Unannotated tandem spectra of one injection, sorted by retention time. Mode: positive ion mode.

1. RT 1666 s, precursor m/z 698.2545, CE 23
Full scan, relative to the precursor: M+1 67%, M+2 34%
```text
228.9714 = 100
228.9587 = 61
520.9129 = 60
150.1743 = 54
173.8393 = 53
529.5216 = 52
138.9529 = 51
88.9782 = 51
163.8063 = 49
227.1492 = 46
```

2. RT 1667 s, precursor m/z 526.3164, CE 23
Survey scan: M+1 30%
```text
228.9677 = 100
202.0892 = 53
465.7471 = 52
148.0624 = 48
83.0635 = 47
327.2012 = 45
115.9422 = 44
122.9947 = 43
397.4046 = 42
```

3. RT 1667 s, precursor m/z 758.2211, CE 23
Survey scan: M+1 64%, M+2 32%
```text
299.0615 = 100
503.1067 = 63
429.0885 = 58
281.0509 = 44
415.0362 = 44
355.0702 = 39
359.0279 = 39
239.0950 = 22
221.0840 = 21
184.0738 = 14
225.0431 = 13
341.0182 = 12
228.9681 = 10
295.1045 = 10
```

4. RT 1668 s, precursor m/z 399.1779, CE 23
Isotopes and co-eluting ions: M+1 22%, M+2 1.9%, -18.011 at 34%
```text
399.1774 = 100
134.1175 = 1
116.1069 = 1
380.3518 = 1
97.8704 = 1
342.9291 = 1
```

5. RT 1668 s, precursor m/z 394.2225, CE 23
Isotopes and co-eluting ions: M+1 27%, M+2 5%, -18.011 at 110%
```text
54.6547 = 100
214.7076 = 98
151.3934 = 94
135.4862 = 92
315.9746 = 91
61.3357 = 90
92.5680 = 85
62.5116 = 83
58.5267 = 81
119.6346 = 80
```

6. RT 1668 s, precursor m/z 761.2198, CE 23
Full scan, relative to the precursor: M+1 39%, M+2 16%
```text
184.0731 = 100
299.0624 = 30
505.1068 = 23
301.0591 = 17
417.0388 = 16
431.0843 = 16
616.8698 = 16
717.3069 = 15
80.9478 = 15
281.0513 = 15
285.2220 = 13
102.9755 = 12
```

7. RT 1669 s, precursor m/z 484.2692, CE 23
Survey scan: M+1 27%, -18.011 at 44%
```text
484.2744 = 100
231.8741 = 14
158.0909 = 12
174.8664 = 12
```

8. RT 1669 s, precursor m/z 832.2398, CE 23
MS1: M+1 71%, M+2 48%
```text
355.0696 = 100
299.0614 = 32
429.0894 = 20
281.0515 = 19
415.0364 = 18
221.0850 = 18
239.0956 = 13
202.0893 = 10
228.9701 = 9
547.8055 = 8
359.0269 = 7
719.8469 = 7
156.0576 = 6
634.5363 = 6
```

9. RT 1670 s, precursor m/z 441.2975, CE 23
```text
441.2970 = 100
202.0659 = 5
228.9671 = 4
88.9781 = 3
57.9409 = 3
315.1566 = 3
53.9527 = 3
190.0969 = 3
295.0246 = 3
318.0290 = 2
262.2451 = 2
162.0186 = 2
371.2681 = 2
55.9858 = 2
```

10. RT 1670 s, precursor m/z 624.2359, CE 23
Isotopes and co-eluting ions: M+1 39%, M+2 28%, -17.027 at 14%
```text
202.0892 = 100
85.0361 = 76
228.9621 = 71
240.1978 = 67
271.7342 = 63
77.0998 = 61
178.1678 = 59
184.1236 = 58
97.9350 = 52
```

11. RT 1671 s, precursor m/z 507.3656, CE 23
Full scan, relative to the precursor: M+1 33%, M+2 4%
```text
507.3650 = 100
228.9691 = 2
390.9734 = 1
130.9957 = 1
371.3445 = 1
```

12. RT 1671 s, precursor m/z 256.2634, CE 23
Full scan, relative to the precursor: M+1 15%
```text
256.2632 = 100
```

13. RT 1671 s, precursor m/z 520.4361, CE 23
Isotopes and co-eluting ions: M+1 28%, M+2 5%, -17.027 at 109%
```text
202.0777 = 100
228.9651 = 39
244.1278 = 18
389.1085 = 17
```

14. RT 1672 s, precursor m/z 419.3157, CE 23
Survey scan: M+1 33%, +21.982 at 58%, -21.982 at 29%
```text
202.0777 = 100
228.9624 = 25
186.8288 = 17
264.9227 = 16
143.0093 = 15
245.2767 = 14
50.0129 = 14
```

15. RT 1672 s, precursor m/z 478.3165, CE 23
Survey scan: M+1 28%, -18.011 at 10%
```text
202.0780 = 100
228.9674 = 29
64.9812 = 16
465.7704 = 16
278.0167 = 15
281.3298 = 15
177.8024 = 14
137.8230 = 14
278.1918 = 14
133.0631 = 14
410.2542 = 14
```

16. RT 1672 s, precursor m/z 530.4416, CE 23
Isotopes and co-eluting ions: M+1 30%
```text
228.9669 = 100
88.9782 = 60
108.0880 = 45
517.5135 = 44
```

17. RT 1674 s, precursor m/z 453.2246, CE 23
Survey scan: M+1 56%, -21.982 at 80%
```text
453.2247 = 100
228.9666 = 28
439.8485 = 17
61.9042 = 12
329.6556 = 12
```

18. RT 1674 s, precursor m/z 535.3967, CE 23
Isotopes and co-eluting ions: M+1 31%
```text
535.3960 = 100
228.9678 = 9
57.0202 = 8
62.9195 = 8
```

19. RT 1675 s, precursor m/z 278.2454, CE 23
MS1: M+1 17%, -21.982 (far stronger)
```text
278.2450 = 100
228.9716 = 46
187.1168 = 45
132.8478 = 39
219.8123 = 38
63.0006 = 38
228.9602 = 37
51.9597 = 34
208.2250 = 34
120.0568 = 32
206.1688 = 32
237.7558 = 31
```

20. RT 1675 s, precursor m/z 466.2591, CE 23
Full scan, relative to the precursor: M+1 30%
```text
125.0613 = 100
133.1763 = 84
357.7670 = 82
269.3196 = 82
127.0364 = 75
```

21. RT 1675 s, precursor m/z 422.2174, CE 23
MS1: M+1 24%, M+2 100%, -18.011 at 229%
```text
228.9675 = 100
398.2364 = 99
62.9083 = 98
86.0742 = 93
376.9395 = 90
88.9909 = 90
235.9836 = 83
72.0734 = 82
162.9844 = 80
```

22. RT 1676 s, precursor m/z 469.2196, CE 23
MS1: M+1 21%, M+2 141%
```text
469.2203 = 100
157.0680 = 17
334.8690 = 15
417.0912 = 15
394.7295 = 14
165.8666 = 14
227.0870 = 13
191.8634 = 13
```

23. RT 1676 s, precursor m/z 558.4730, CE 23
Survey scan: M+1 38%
```text
202.0893 = 100
228.9685 = 89
65.9294 = 75
127.9090 = 74
61.0440 = 73
190.9924 = 72
```

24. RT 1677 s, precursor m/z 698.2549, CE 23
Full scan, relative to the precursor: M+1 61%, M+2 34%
```text
369.1225 = 100
228.9704 = 83
295.1032 = 80
239.0950 = 76
668.8021 = 71
166.8675 = 68
582.3933 = 64
223.1130 = 63
551.4279 = 61
540.1302 = 58
197.1789 = 57
556.5176 = 56
595.0093 = 53
```

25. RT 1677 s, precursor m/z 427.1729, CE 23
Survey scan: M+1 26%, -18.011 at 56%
```text
427.1727 = 100
202.0893 = 12
228.9695 = 12
379.4119 = 10
238.1740 = 9
154.2038 = 9
236.9961 = 8
152.9660 = 8
```

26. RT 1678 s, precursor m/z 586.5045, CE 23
```text
202.0600 = 100
313.1253 = 80
565.3972 = 77
312.8721 = 74
334.1049 = 70
201.9119 = 64
```

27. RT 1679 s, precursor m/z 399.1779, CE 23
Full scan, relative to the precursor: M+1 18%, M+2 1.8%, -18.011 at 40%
```text
399.1775 = 100
228.9633 = 1
98.1014 = 1
72.9742 = 1
58.0617 = 1
303.3374 = 1
282.8455 = 1
96.8982 = 1
```

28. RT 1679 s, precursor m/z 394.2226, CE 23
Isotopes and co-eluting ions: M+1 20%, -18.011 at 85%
```text
88.9783 = 100
51.9570 = 87
122.8633 = 83
146.0404 = 80
385.7525 = 77
219.9070 = 77
271.3214 = 75
114.9838 = 71
```

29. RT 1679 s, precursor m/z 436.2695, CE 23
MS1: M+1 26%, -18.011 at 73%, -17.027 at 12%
```text
202.0893 = 100
228.9701 = 92
219.7480 = 59
286.1321 = 58
133.9916 = 55
434.2780 = 52
148.8103 = 50
145.8096 = 44
```

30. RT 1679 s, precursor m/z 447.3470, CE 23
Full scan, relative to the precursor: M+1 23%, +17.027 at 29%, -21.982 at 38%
```text
429.1457 = 100
432.6639 = 36
232.3605 = 35
83.1470 = 33
57.6868 = 33
141.7669 = 31
122.2738 = 31
64.4346 = 30
```

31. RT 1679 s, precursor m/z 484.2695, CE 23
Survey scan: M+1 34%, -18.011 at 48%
```text
484.2747 = 100
228.9664 = 62
453.1770 = 26
333.7835 = 23
149.0624 = 19
348.8171 = 19
429.9796 = 18
54.9850 = 18
163.1536 = 17
396.6581 = 17
```

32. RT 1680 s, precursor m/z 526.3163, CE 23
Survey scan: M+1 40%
```text
228.9623 = 100
499.6009 = 77
363.3483 = 75
302.0154 = 74
440.2887 = 69
75.0636 = 65
59.9027 = 63
325.2870 = 60
```

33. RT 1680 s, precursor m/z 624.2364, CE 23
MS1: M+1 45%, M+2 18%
```text
202.0893 = 100
393.7243 = 56
92.0788 = 55
178.0977 = 46
359.3318 = 43
```

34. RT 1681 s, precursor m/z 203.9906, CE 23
```text
203.9907 = 100
153.8967 = 13
```

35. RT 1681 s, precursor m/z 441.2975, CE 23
```text
441.2951 = 100
228.9656 = 48
277.0491 = 13
342.9889 = 13
317.0951 = 12
```

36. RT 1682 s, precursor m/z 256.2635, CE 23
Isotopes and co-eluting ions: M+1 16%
```text
256.2632 = 100
256.1838 = 1
```

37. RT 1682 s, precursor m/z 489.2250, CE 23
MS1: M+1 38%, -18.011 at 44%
```text
489.2248 = 100
228.9696 = 6
180.3269 = 4
107.2580 = 4
69.1179 = 4
140.4968 = 4
65.8210 = 4
133.5341 = 4
71.5036 = 4
203.7401 = 4
```

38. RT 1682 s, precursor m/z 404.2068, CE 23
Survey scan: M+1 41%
```text
228.9703 = 100
202.0892 = 86
79.9968 = 44
164.0205 = 43
202.1502 = 41
84.0281 = 41
160.1919 = 41
354.4391 = 40
243.1338 = 38
```

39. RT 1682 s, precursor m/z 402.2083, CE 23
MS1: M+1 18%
```text
111.5461 = 100
125.3497 = 96
104.7797 = 94
52.7257 = 89
351.6944 = 88
125.3422 = 87
355.0013 = 82
75.7051 = 80
174.5351 = 78
```

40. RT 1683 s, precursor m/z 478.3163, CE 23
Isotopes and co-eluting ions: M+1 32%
```text
181.9312 = 100
199.2084 = 97
461.0373 = 97
108.0771 = 96
300.0916 = 95
331.1045 = 92
318.8880 = 89
230.0559 = 83
```

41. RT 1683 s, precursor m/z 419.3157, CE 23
```text
202.0893 = 100
88.9783 = 60
392.9012 = 54
155.9884 = 50
158.9348 = 47
370.1279 = 47
272.2359 = 44
```

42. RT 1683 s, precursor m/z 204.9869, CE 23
```text
204.9868 = 100
88.9784 = 18
143.1520 = 10
68.0153 = 10
92.8995 = 9
178.1646 = 9
186.1455 = 8
86.0560 = 7
```

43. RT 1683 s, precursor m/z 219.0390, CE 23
```text
219.0390 = 100
202.0893 = 18
157.0735 = 8
99.0707 = 8
```

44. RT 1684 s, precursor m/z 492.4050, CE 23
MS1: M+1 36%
```text
228.9599 = 100
228.9724 = 94
236.7710 = 80
426.3935 = 80
227.2574 = 79
136.9834 = 75
82.0610 = 74
71.9147 = 69
```

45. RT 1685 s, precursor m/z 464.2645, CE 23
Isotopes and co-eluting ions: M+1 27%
```text
228.9686 = 100
195.9753 = 62
394.7767 = 60
124.1369 = 57
152.8518 = 55
88.1046 = 53
134.9236 = 53
377.0815 = 50
```

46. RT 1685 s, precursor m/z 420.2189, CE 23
```text
140.0395 = 100
395.8776 = 97
228.9723 = 86
189.9928 = 84
72.0885 = 83
```

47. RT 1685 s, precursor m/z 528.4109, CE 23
```text
86.8876 = 100
384.0844 = 93
108.0521 = 79
212.0670 = 78
```

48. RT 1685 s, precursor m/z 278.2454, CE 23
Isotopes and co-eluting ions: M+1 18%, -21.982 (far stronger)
```text
278.2453 = 100
174.0302 = 59
75.8751 = 50
```

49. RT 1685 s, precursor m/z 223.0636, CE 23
```text
223.0639 = 100
202.0893 = 51
211.0999 = 31
78.0483 = 30
```

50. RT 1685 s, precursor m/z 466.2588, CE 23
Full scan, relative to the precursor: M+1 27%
```text
228.9668 = 100
287.6829 = 75
386.2040 = 68
96.0700 = 67
62.0049 = 66
369.2438 = 61
175.9624 = 59
```

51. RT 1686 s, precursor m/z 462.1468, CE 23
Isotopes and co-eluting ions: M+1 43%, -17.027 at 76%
```text
88.9784 = 100
81.9443 = 83
345.7585 = 83
84.9887 = 76
173.0329 = 74
105.0951 = 73
445.9448 = 72
64.9931 = 70
121.1437 = 70
402.4839 = 68
```

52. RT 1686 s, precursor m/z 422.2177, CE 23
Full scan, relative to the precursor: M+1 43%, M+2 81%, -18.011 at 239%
```text
202.0893 = 100
228.9620 = 66
72.9375 = 58
407.1924 = 55
393.6964 = 54
227.2352 = 53
57.0104 = 53
```

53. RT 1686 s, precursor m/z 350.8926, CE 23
```text
228.9665 = 100
201.7341 = 96
306.4342 = 96
54.4099 = 92
87.8192 = 90
82.0288 = 84
72.0816 = 82
234.6655 = 81
60.1514 = 80
```

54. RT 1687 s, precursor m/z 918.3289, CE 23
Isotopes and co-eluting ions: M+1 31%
```text
202.0773 = 100
228.9684 = 23
174.1008 = 22
846.5150 = 20
98.0835 = 20
621.7505 = 20
168.0080 = 19
232.1929 = 18
126.0262 = 18
137.8551 = 18
```

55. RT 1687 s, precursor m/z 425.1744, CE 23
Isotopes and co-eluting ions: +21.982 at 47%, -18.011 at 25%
```text
202.0774 = 100
425.1743 = 66
228.9676 = 35
382.2299 = 14
86.1040 = 13
102.8594 = 12
280.8286 = 12
```

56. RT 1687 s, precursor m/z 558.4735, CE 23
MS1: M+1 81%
```text
86.9763 = 100
428.4168 = 94
440.3707 = 94
177.9084 = 91
472.1242 = 90
143.1395 = 89
286.0569 = 82
373.2173 = 79
```

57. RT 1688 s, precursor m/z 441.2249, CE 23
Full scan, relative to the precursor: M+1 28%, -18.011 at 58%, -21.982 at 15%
```text
441.2243 = 100
202.0780 = 17
228.9698 = 7
310.9329 = 3
52.9680 = 3
148.1253 = 3
280.9579 = 3
133.0878 = 3
53.0758 = 3
345.3986 = 3
```

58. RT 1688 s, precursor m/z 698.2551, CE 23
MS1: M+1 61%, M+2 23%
```text
228.9622 = 100
295.1043 = 79
195.9776 = 79
535.4550 = 79
108.9108 = 78
485.4178 = 69
```

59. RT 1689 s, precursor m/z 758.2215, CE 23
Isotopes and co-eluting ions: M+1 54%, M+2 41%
```text
299.0616 = 100
503.1069 = 59
281.0511 = 53
429.0884 = 48
415.0364 = 42
355.0694 = 41
359.0288 = 26
239.0945 = 22
202.0771 = 21
341.0186 = 15
221.0847 = 14
149.0450 = 13
295.1032 = 11
225.0436 = 8
```

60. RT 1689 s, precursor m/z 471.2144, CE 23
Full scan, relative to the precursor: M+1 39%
```text
202.0773 = 100
471.2147 = 67
228.9700 = 21
374.3508 = 18
61.9454 = 15
250.1999 = 15
69.9675 = 15
358.8950 = 14
```

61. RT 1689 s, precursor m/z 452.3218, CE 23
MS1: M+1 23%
```text
202.0778 = 100
329.3813 = 16
228.9598 = 15
142.0055 = 15
213.2638 = 15
279.0092 = 15
294.1026 = 15
133.0047 = 15
159.9256 = 14
100.8739 = 14
```

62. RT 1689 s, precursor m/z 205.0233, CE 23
```text
205.0233 = 100
202.0780 = 53
88.9782 = 16
64.9309 = 8
```

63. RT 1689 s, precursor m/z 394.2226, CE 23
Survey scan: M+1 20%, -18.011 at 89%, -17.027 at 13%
```text
228.9678 = 100
56.7045 = 79
102.3784 = 75
196.5906 = 65
384.4501 = 65
71.8719 = 64
```

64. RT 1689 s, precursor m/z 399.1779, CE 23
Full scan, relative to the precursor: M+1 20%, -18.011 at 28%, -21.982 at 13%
```text
399.1777 = 100
209.1761 = 2
70.8891 = 2
318.3568 = 2
347.6953 = 2
80.8959 = 2
256.7208 = 2
105.8987 = 2
272.7978 = 2
99.8713 = 1
328.7849 = 1
```

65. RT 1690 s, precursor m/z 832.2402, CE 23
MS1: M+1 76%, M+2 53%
```text
355.0697 = 100
299.0622 = 28
239.0950 = 19
281.0516 = 18
415.0380 = 16
228.9656 = 15
429.0913 = 14
221.0843 = 11
359.0284 = 9
730.3922 = 7
167.0559 = 7
92.9967 = 7
615.3568 = 6
94.9126 = 6
```

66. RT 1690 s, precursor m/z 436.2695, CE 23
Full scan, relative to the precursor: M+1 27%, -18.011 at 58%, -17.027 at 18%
```text
228.9666 = 100
99.9264 = 50
276.1418 = 47
68.0895 = 46
52.9416 = 44
```

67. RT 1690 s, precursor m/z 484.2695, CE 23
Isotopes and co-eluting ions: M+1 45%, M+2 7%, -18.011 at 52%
```text
484.2753 = 100
228.9653 = 52
440.4135 = 41
134.1508 = 39
474.1474 = 35
95.8843 = 34
400.3401 = 33
52.0369 = 31
```

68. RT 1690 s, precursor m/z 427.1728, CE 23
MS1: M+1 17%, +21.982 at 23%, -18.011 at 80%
```text
427.1721 = 100
68.9290 = 13
228.9703 = 13
66.3304 = 12
59.6416 = 12
145.7957 = 12
86.6075 = 11
50.2616 = 11
76.1405 = 11
83.4946 = 11
```

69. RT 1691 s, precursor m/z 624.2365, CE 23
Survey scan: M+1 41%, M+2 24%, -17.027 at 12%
```text
228.9625 = 100
322.0741 = 72
137.1085 = 70
439.0824 = 62
147.9923 = 56
```

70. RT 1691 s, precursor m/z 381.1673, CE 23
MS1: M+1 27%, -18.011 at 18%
```text
381.1672 = 100
260.0562 = 5
228.9662 = 4
279.2897 = 4
101.9881 = 4
166.8121 = 4
349.6884 = 4
88.9783 = 4
```

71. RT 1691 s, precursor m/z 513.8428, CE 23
```text
96.4391 = 100
138.6828 = 92
372.2750 = 88
327.0965 = 85
77.6319 = 83
98.2062 = 80
77.0858 = 79
```

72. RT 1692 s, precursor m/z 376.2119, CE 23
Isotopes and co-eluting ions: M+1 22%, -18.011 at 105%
```text
228.9621 = 100
202.0893 = 84
376.2093 = 68
140.0991 = 62
206.9870 = 58
107.9249 = 58
149.1819 = 51
132.8715 = 50
346.0381 = 49
```

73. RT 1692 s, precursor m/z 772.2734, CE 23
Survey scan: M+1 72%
```text
202.0892 = 100
400.2903 = 57
552.1189 = 55
258.1552 = 50
263.2296 = 50
742.4072 = 49
221.0841 = 49
103.9736 = 44
```

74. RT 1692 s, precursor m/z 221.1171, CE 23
```text
221.1173 = 100
90.9768 = 35
56.9543 = 10
174.8954 = 9
```

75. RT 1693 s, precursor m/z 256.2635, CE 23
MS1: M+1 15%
```text
256.2632 = 100
```

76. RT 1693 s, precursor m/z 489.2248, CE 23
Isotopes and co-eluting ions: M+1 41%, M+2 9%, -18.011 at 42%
```text
489.2246 = 100
228.9688 = 8
349.2259 = 6
175.9551 = 6
145.0872 = 6
```

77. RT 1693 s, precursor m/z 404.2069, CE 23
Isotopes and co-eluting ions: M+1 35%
```text
228.9670 = 100
117.3091 = 32
138.6772 = 28
88.3615 = 28
160.7300 = 28
65.4832 = 26
```

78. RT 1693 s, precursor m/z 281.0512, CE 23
```text
281.0524 = 100
60.1874 = 73
69.4772 = 68
93.5180 = 64
87.4075 = 62
59.6281 = 61
74.3265 = 58
195.6244 = 56
51.1194 = 54
```

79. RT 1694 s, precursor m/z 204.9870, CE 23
```text
204.9872 = 100
88.9782 = 13
61.0017 = 8
60.0095 = 8
164.1642 = 8
46.9172 = 7
```

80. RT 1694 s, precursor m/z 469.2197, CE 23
```text
469.2205 = 100
89.0105 = 24
348.6771 = 24
51.0440 = 22
98.0707 = 22
253.1209 = 22
294.2355 = 22
```

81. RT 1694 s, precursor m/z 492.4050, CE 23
```text
239.8092 = 100
228.9704 = 96
60.0041 = 94
131.8348 = 94
123.1102 = 92
153.0805 = 91
236.1810 = 89
```

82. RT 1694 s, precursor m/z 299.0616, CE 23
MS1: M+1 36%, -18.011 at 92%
```text
299.0634 = 100
202.0895 = 89
228.9717 = 52
225.1280 = 49
206.0087 = 48
244.1390 = 43
```

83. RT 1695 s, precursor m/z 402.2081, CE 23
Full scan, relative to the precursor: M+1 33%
```text
202.0894 = 100
180.3383 = 60
119.2310 = 56
103.1160 = 47
68.3183 = 47
98.3842 = 47
70.4318 = 44
287.9637 = 43
114.3813 = 43
70.1684 = 43
73.5474 = 39
```

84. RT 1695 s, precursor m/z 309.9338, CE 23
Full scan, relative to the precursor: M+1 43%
```text
65.0036 = 100
187.1236 = 98
234.9855 = 96
151.8190 = 95
218.8015 = 94
```

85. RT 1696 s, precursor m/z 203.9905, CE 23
```text
203.9907 = 100
78.9077 = 12
46.0191 = 11
182.8841 = 11
```

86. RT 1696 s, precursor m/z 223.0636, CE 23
```text
223.0638 = 100
112.8746 = 20
112.8798 = 19
```

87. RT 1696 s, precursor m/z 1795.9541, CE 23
```text
202.0893 = 100
206.7608 = 66
263.9021 = 64
1658.0316 = 63
1501.3488 = 63
1111.6553 = 61
542.4244 = 57
152.8253 = 56
254.6801 = 54
```

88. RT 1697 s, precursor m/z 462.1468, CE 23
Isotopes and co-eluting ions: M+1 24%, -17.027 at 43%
```text
51.4018 = 100
74.7510 = 94
212.5013 = 92
255.5928 = 92
217.6297 = 90
83.4016 = 89
100.5590 = 89
126.7190 = 88
```

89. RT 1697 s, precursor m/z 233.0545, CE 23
```text
233.0540 = 100
75.0297 = 8
156.1789 = 7
107.9698 = 7
```

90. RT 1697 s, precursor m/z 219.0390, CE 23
```text
219.0385 = 100
105.8669 = 14
127.8258 = 12
```

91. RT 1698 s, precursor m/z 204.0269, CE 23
```text
204.0270 = 100
202.0894 = 22
76.1072 = 12
48.8995 = 10
```

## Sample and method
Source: Homo sapiens
Mass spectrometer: Thermo Orbitrap Exploris 240
Material: cultured fibroblast cells
Time: 48 hours post infection
Treatment: mock infection
Strain: HFF-hTERT fibroblasts
Sample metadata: chromatography: Reversed phase; Phenomenex Kinetex C18 (100 x 2.1mm,2.6um); sample source: Primary human fibroblast cells (HFF)
Dataset: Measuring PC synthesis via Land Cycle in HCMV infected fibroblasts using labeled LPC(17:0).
